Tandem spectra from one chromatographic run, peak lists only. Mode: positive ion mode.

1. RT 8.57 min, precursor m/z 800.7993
800.800/100
732.455/8
797.794/7
797.295/5
117.091/5
797.548/5
733.461/5
99.082/3
438.283/3
446.290/3
409.272/3
380.249/3
81.031/3
798.293/3
798.544/3
467.307/3
699.976/3
612.915/3
504.325/3
641.432/3
166.127/2
435.284/2
157.122/2
475.311/2
417.268/2
554.877/2
518.008/2
634.428/2
554.374/2
797.039/2
175.132/2
678.449/2
764.281/2
498.656/2
468.318/2
663.947/2

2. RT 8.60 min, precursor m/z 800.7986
800.798/100
797.542/10
732.453/8
797.293/4
186.124/4
798.052/4
115.076/4
797.034/3
99.080/3
157.121/3
733.454/3
641.433/3
797.791/3
467.307/3
525.343/3
753.528/3
313.203/2
562.356/2
554.378/2
475.311/2
409.266/2
233.175/2
460.300/2
446.289/2
783.034/2
798.292/2
518.336/2
734.459/2
671.460/2
402.256/2
438.284/2
496.324/2
496.836/2
620.417/2
764.276/2
670.450/2

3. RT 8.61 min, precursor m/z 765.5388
764.023/100
765.543/76
706.440/6
612.416/5
554.367/4
380.247/4
583.392/4
117.092/3
438.290/3
576.389/3
641.935/3
175.134/3
431.282/3
583.896/3
469.310/3
460.299/3
525.354/3
699.977/3
753.524/2
467.317/2
671.457/2
389.250/2
763.769/2
753.013/2
411.267/2
409.772/2
679.459/2
115.074/2
525.851/2
641.434/2
489.322/2

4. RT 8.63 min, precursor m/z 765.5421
764.026/100
765.537/48
706.433/4
554.370/3
460.302/3
438.284/3
721.490/3
467.306/3
612.410/3
576.387/2
670.462/2
518.344/2
525.350/2
728.497/2
707.437/2
641.431/2
663.450/2
605.402/2
763.769/2
487.330/2
81.032/2
117.091/2
373.239/2
670.962/2
723.486/2
496.828/2
489.824/2
583.890/2
547.864/2
576.880/2
753.257/2
737.504/2
634.423/2

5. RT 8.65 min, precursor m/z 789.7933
789.792/100
786.537/37
786.791/33
786.292/25
706.442/23
787.036/21
775.276/16
786.032/14
641.431/11
166.128/10
175.133/10
787.286/10
233.176/9
707.440/9
753.274/9
157.121/9
186.124/8
438.294/8
775.536/8
195.150/7
787.529/7
561.709/7
732.448/7
583.909/7
496.340/7
584.403/7
483.983/6
415.937/6
108.086/6
435.949/6
554.393/6
380.248/6
525.845/6
670.445/6
99.083/6
197.113/6

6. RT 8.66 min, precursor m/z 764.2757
764.276/100
761.021/5
554.372/3
612.415/2
467.307/2
409.266/2
460.302/2
583.390/2
547.366/2
761.525/2
760.769/2
761.279/2
641.945/2
496.332/2
438.287/2
605.408/2
473.985/2
493.326/2
380.246/2
728.499/2
699.975/1
641.437/1
699.479/1
670.453/1
402.263/1
474.317/1
525.353/1
415.938/1
554.876/1
491.316/1
605.909/1
532.361/1
663.439/1
692.465/1
721.499/1
518.341/1

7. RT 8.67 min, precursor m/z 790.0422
790.045/100
786.539/29
706.433/27
786.790/18
787.040/18
786.291/17
775.280/15
775.535/13
775.034/13
732.452/11
215.151/10
707.458/9
496.327/9
186.124/8
438.286/8
728.494/8
435.288/8
554.378/7
503.337/7
415.944/6
685.966/6
99.079/6
117.091/6
380.251/6
137.107/6
699.482/6
461.298/6
233.175/6
447.297/6
750.514/5
391.919/5
733.468/5
474.317/5
512.998/5
467.302/5
775.787/5

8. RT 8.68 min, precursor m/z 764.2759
764.275/100
761.027/4
438.288/3
489.318/3
117.092/3
760.768/3
467.312/3
415.940/2
761.528/2
525.357/2
761.283/2
576.384/2
409.269/2
496.329/2
380.247/2
706.434/2
447.295/2
233.177/2
583.395/2
435.286/2
554.367/2
583.894/2
157.126/2
389.253/2
547.362/2
431.283/1
641.441/1
518.341/1
175.133/1
402.259/1
612.414/1
670.461/1
469.651/1
380.751/1
605.406/1

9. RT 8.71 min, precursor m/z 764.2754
764.275/100
670.454/4
761.021/4
409.268/3
761.274/3
760.773/2
467.309/2
612.417/2
554.374/2
583.396/2
518.341/2
438.284/2
576.387/2
117.091/2
761.514/2
215.146/2
525.343/2
750.519/2
706.441/2
175.134/2
380.245/2
663.444/2
496.331/2
460.302/2
723.482/1
371.241/1
547.366/1
99.082/1
157.122/1
749.768/1
431.280/1
469.313/1
699.483/1
435.283/1
496.833/1
431.785/1

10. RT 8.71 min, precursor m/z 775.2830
775.283/100
706.437/13
771.782/8
772.032/6
438.286/5
380.248/5
772.288/5
554.376/5
707.442/4
525.351/4
583.394/4
409.266/4
175.134/4
157.123/3
641.438/3
576.368/3
738.752/3
641.943/3
547.369/3
450.297/3
467.309/3
612.413/3
753.265/3
772.532/3
431.286/3
255.156/3
483.985/3
496.328/3
525.851/2
670.460/2
435.281/2
402.260/2
449.962/2
493.337/2
686.464/2
489.321/2

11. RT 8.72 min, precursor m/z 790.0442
790.044/100
786.789/23
787.034/23
786.543/21
706.442/19
787.291/14
732.454/13
175.135/12
775.540/12
525.350/11
467.308/11
583.399/11
612.926/10
186.125/9
775.034/9
707.447/9
728.506/8
786.299/8
447.292/8
473.984/7
787.548/7
493.325/7
438.289/7
583.894/7
460.309/7
686.460/6
99.081/6
505.333/6
431.286/6
603.413/6
753.019/6
612.414/6
738.503/6
656.438/6
409.277/6
606.398/6

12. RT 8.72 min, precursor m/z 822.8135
822.811/100
612.415/9
454.967/8
819.066/8
820.056/7
729.503/7
438.289/7
425.953/7
800.794/7
351.228/7
819.794/6
115.075/6
435.946/6
496.336/6
590.384/6
215.142/6
757.513/6
117.096/6
389.251/6
693.958/6
786.291/6
576.877/6
583.893/5
410.253/5
811.557/5
132.103/5
157.122/5
642.432/5
175.131/5
400.259/5
363.242/5
418.275/5
627.423/5
699.471/5
582.393/5
670.456/5

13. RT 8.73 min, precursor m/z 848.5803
848.583/100
496.330/12
117.092/11
801.294/9
706.436/7
844.820/7
233.173/7
707.978/6
811.536/6
504.327/6
845.067/6
812.047/6
773.526/6
430.947/6
523.330/6
115.074/6
157.103/5
480.312/5
684.470/5
671.488/5
483.315/5
563.385/5
686.451/5
693.977/5
446.294/5
412.260/5
844.571/5
845.577/5
583.384/5
634.425/5

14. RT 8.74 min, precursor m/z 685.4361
685.436/100
164.009/4
543.438/2
521.456/2
547.471/2
641.417/1
120.966/1
544.438/1
522.456/1
548.472/1
237.224/1

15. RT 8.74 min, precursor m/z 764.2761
764.276/100
101.071/7
761.023/2
467.310/2
583.387/2
554.375/2
438.289/2
612.415/2
760.768/2
447.296/2
641.433/2
496.330/2
761.270/2
525.847/2
525.349/2
431.279/2
706.432/2
527.352/1
641.933/1
663.451/1
518.344/1
670.457/1
454.965/1
761.520/1
505.330/1
749.761/1
749.515/1
391.914/1
605.910/1
233.175/1
634.925/1
699.982/1
377.240/1
409.267/1

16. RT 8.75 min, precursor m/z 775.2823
775.281/100
663.453/7
409.267/5
706.426/5
117.092/5
772.533/4
771.527/4
607.402/4
445.292/4
525.860/4
707.442/4
186.125/4
157.123/4
547.364/4
576.383/4
576.887/4
772.033/4
175.131/4
113.072/3
473.988/3
771.762/3
402.265/3
738.498/3
773.548/3
739.265/3
449.958/3
612.909/3
447.293/3
438.286/3
87.044/3
435.290/3
467.307/3
467.805/3
699.483/3
772.270/3
728.488/3

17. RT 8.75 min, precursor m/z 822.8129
822.811/100
685.437/57
686.437/25
380.246/18
99.082/13
820.054/12
117.092/12
489.314/11
554.367/11
431.286/10
175.132/10
445.290/10
819.317/10
819.568/10
186.126/10
811.807/10
533.351/9
819.054/9
496.326/9
687.429/9
591.383/8
493.668/8
820.313/8
795.546/8
409.272/8
489.654/7
606.398/7
547.361/7
663.449/7
470.312/7
554.871/7
612.904/7
758.517/7
528.025/7
525.347/6
583.387/6

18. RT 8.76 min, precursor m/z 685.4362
685.436/100
543.438/1
164.009/1
521.456/1
547.475/1
120.966/1
522.461/1

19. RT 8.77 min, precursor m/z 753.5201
753.520/100
750.016/12
685.435/10
738.754/9
750.262/8
750.514/7
739.009/7
496.329/6
409.267/6
739.261/6
711.382/6
108.086/5
709.381/5
554.372/5
663.452/5
738.514/5
380.246/4
438.287/4
454.971/3
583.393/3
641.439/3
612.415/3
710.380/3
607.392/3
175.134/3
99.079/3
525.853/3
525.348/3
612.916/3
737.499/3
749.771/3
551.334/3
117.091/3
215.147/3
686.434/3
467.816/3

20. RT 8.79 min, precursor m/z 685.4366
685.436/100
164.009/3
521.456/2
547.475/2
543.437/2
120.966/2
150.055/1
641.416/1
522.460/1
544.444/1
548.484/1

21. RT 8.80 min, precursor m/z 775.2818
775.283/100
706.437/8
772.025/7
772.268/7
554.372/6
409.269/6
753.524/5
663.448/5
431.282/4
738.756/4
771.777/4
117.090/4
473.982/4
99.079/4
771.534/4
438.284/4
460.298/4
699.974/4
547.366/3
569.372/3
634.429/3
773.537/3
496.319/3
525.346/3
605.907/3
157.109/3
206.142/3
525.848/3
607.398/3
753.266/3
612.419/3
707.442/3
511.833/3
528.017/3
739.500/3
186.122/2

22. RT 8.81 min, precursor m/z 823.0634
823.065/100
819.818/11
99.081/11
605.738/8
175.132/8
685.430/8
233.177/7
670.456/7
801.544/7
811.795/7
526.355/7
641.436/7
686.454/7
728.514/7
612.924/6
525.348/6
554.365/6
547.399/6
533.345/5
641.937/5
819.545/5
117.089/5
638.419/5
540.358/5
800.795/5
438.280/5
244.166/5
801.058/5
699.475/5
758.524/5
800.556/5
750.517/4
429.945/4
435.289/4
519.343/4
496.329/4

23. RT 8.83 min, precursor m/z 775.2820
775.280/100
772.025/9
467.312/7
706.440/7
738.758/7
409.269/5
772.521/5
753.516/5
473.983/5
157.121/4
496.327/4
764.276/4
753.010/4
670.962/4
772.284/4
430.950/4
569.375/3
419.259/3
708.446/3
751.019/3
375.236/3
707.437/3
117.091/3
115.076/3
99.081/3
739.256/3
425.937/3
773.025/3
508.330/3
583.395/3
438.286/3
410.266/3
435.951/3
525.346/3
273.190/3
634.435/3

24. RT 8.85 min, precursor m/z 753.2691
753.270/100
750.014/10
749.768/8
750.262/8
750.513/8
496.329/6
738.506/5
739.010/5
473.988/4
525.351/4
467.310/4
435.285/4
751.514/4
186.126/3
739.259/3
738.758/3
554.375/3
117.092/3
447.301/3
496.835/3
583.394/3
612.421/3
247.834/3
699.977/2
454.966/2
699.474/2
81.033/2
380.248/2
371.240/2
512.682/2
438.288/2
750.770/2
416.275/2
670.959/2
331.216/2
670.453/2

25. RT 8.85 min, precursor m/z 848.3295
848.328/100
845.085/15
801.041/11
844.565/9
175.137/8
380.247/8
612.409/8
706.438/7
811.556/7
313.198/7
753.509/7
801.296/7
424.283/6
445.966/6
845.329/6
844.828/6
233.176/6
489.988/6
788.058/6
811.797/6
845.810/5
59.055/5
801.565/5
469.653/5
511.346/5
528.009/5
830.580/5
711.464/5
728.998/5
808.558/5

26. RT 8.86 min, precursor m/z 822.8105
822.808/100
819.558/13
99.082/13
605.398/12
801.045/12
115.077/11
438.298/11
764.527/10
670.449/10
554.381/9
547.373/8
560.369/8
583.397/8
496.332/7
642.448/7
685.429/7
117.089/7
403.244/7
547.020/7
819.056/7
489.660/7
432.275/7
532.358/7
235.162/7
552.366/7
489.324/7
525.362/7
737.509/7
641.435/6
470.303/6
532.693/6
157.123/6
528.002/6
790.048/6
439.280/6
812.050/6

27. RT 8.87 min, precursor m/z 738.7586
738.759/100
641.431/4
409.268/4
380.244/4
496.829/4
735.499/3
186.124/3
735.261/3
583.389/3
525.350/3
467.308/3
447.296/3
157.121/2
735.753/2
612.919/2
641.938/2
117.093/2
157.104/2
554.369/2
99.082/2
435.286/2
473.985/2
496.323/2
532.026/2
467.815/2
233.173/1
389.251/1
438.288/1
215.141/1
728.993/1
415.941/1
670.986/1
551.388/1
563.370/1
736.007/1

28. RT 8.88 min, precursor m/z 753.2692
753.268/100
750.019/8
750.264/8
738.757/6
738.506/5
749.764/5
438.288/5
554.372/4
739.259/4
750.763/3
739.004/3
750.512/3
467.307/3
496.329/3
473.981/3
525.353/3
532.024/3
415.941/3
612.413/3
157.122/3
474.316/3
416.273/2
493.328/2
641.429/2
496.835/2
749.513/2
583.398/2
737.499/2
117.090/2
409.265/2
175.134/2
512.667/2
273.190/2
525.855/2
729.008/2
215.145/2

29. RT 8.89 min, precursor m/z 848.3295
848.330/100
801.300/10
117.091/9
628.422/8
157.125/8
845.082/8
845.570/7
811.799/6
707.481/6
467.315/6
554.365/6
845.828/6
562.366/5
809.540/5
844.572/5
801.558/5
523.348/4
765.535/4
496.329/4
612.410/4
686.445/4
831.083/4
764.525/4
845.330/4
186.125/4
800.549/4
846.072/4

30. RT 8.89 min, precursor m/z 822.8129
822.809/100
612.413/9
467.309/8
175.135/8
99.080/7
819.801/7
87.047/7
525.340/7
117.092/6
526.330/6
685.434/6
409.767/5
699.484/5
664.937/5
583.403/5
763.532/5
692.472/5
820.065/5
438.789/5
554.371/5
670.944/5
460.298/5
737.498/5
789.799/4
438.285/4
233.178/4
496.324/4
577.378/4
157.104/4
522.684/4
447.287/4
431.274/4
424.276/4

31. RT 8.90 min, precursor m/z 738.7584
738.758/100
735.515/4
233.174/3
525.349/3
467.308/3
736.008/2
554.371/2
496.326/2
670.455/2
735.258/2
438.288/2
612.417/2
435.288/2
554.879/2
409.765/2
735.763/2
670.956/2
583.391/2
175.132/2
157.105/2
389.248/2
186.128/2
555.373/2
641.436/2
641.936/1
81.033/1
447.288/1
244.169/1
679.466/1
438.789/1
117.091/1
699.494/1

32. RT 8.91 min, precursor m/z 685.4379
685.436/100
150.055/35
164.008/17
543.437/16
521.458/13
547.474/11
120.967/8
641.419/7
522.465/5
544.441/4
642.419/4
151.058/4
548.474/4
135.119/3
682.552/2
109.102/2
95.087/2
190.087/2
149.132/2
683.561/2
97.102/2
274.177/2
162.053/2
163.147/2
237.221/1
107.085/1
81.071/1
165.012/1
105.073/1
137.130/1
280.262/1
545.444/1
177.166/1
387.197/1
164.071/1
311.255/1

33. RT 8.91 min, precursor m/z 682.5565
150.055/100
164.010/45
543.438/40
521.457/28
120.967/20
641.414/14
544.446/12
522.458/11
137.132/9
135.118/5
121.103/5
151.057/5
607.388/5
123.116/5
107.085/5
551.319/5
642.412/5
682.566/5
95.087/4
189.164/4
217.197/4
182.020/4
191.181/3
615.500/3
163.148/3
147.117/3
203.184/3
81.071/3
371.758/3
680.484/3
165.010/3
552.332/3
274.180/3
287.188/3
145.995/3
339.308/3

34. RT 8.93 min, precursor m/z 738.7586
738.759/100
583.396/5
735.755/4
409.270/4
438.285/4
735.506/3
525.348/3
735.261/3
670.457/3
641.437/3
554.877/3
380.249/3
416.273/3
612.415/2
612.919/2
435.289/2
409.771/2
699.479/2
554.376/2
496.832/2
525.854/2
175.133/2
496.334/2
641.942/2
467.309/2
512.677/2
474.322/2
584.399/2
117.092/2
736.005/2
157.122/2
157.102/2
273.190/2
724.241/2
467.809/2
215.147/2

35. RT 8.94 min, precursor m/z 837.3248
837.323/100
834.074/30
173.078/26
834.317/22
833.570/19
833.818/19
525.355/17
822.808/16
233.176/14
186.125/14
706.447/13
834.574/12
117.091/10
175.132/10
834.817/10
707.437/8
801.303/8
526.350/7
819.324/7
656.442/7
800.540/7
157.121/7
431.280/7
427.262/7
670.963/7
467.313/6
188.105/6
417.266/6
612.438/6
766.527/6
546.365/6
554.377/6
685.969/6
794.037/6

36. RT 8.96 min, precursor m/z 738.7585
738.760/100
438.289/4
735.502/3
554.371/3
735.258/3
409.268/3
175.133/2
735.756/2
700.486/2
736.506/2
117.091/2
583.395/2
233.173/2
115.074/2
641.433/2
670.459/2
313.204/2
670.976/2
380.245/2
467.300/2
525.354/2
496.338/2
435.284/1
447.291/1
215.145/1
612.419/1
621.421/1
735.990/1
416.277/1
728.497/1
724.252/1
724.006/1
563.366/1

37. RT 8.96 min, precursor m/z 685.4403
685.437/100
164.009/38
543.440/27
521.457/26
547.473/17
522.461/14
641.416/14
120.966/13
150.056/13
544.439/10
548.478/8
642.422/5
81.072/4
237.220/3
95.085/3
83.087/3
643.422/3
123.119/3
138.979/3
121.103/3
311.258/3
149.130/3
190.085/2
450.386/2
683.556/2
561.448/2
109.100/2
280.270/2
545.437/2
615.487/2
151.060/1
71.087/1
683.428/1

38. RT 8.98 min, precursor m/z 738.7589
738.758/100
735.755/4
525.353/3
554.373/3
612.412/3
175.133/3
81.033/2
409.269/2
735.502/2
117.089/2
467.310/2
583.394/2
496.337/2
186.125/2
641.926/2
435.283/2
735.258/2
380.245/2
438.287/1
273.191/1
415.940/1
455.301/1
513.016/1
612.921/1
166.127/1
409.771/1
474.317/1
736.005/1
215.151/1
640.926/1
583.896/1
247.832/1
512.680/1

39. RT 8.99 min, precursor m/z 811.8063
811.806/100
808.308/5
809.055/5
808.804/4
525.356/4
642.429/4
764.775/3
764.519/3
117.090/3
613.410/3
583.900/3
409.266/3
533.358/3
729.491/3
473.977/3
790.044/3
438.284/2
493.992/2
175.131/2
700.985/2
447.290/2
273.187/2
797.549/2
512.672/2
474.312/2
795.537/2
808.552/2
496.332/2
670.461/2
786.567/2
410.256/2
641.435/2
554.371/2
468.309/2
737.507/2
787.043/2

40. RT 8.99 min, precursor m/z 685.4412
685.437/100
164.009/54
547.474/44
543.438/41
521.458/37
120.967/24
522.458/19
641.418/16
150.056/15
544.443/13
548.477/11
642.419/8
237.219/5
219.210/4
413.204/3
523.459/3
145.997/3
211.207/3
81.072/3
405.206/3
97.101/2
182.020/2
545.454/2
683.430/2
137.131/2
149.132/2
280.267/2
683.254/2
311.253/2
95.086/2
135.116/2
415.225/2
123.118/2

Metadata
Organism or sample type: Escherichia coli
Instrument: impact HD
Preparation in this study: Dried culture extracted with methanol-water (4:1); UltiMate 3000 UPLC, Kinetex C18 1.7 um 50x2.1 mm column, Bruker maXis Impact Q-TOF, ESI positive mode.
Sample: strain: BL21; genotype: carries pCap05 vector with Akkermansia BGC; extract: methanol-water (4:1)
Study: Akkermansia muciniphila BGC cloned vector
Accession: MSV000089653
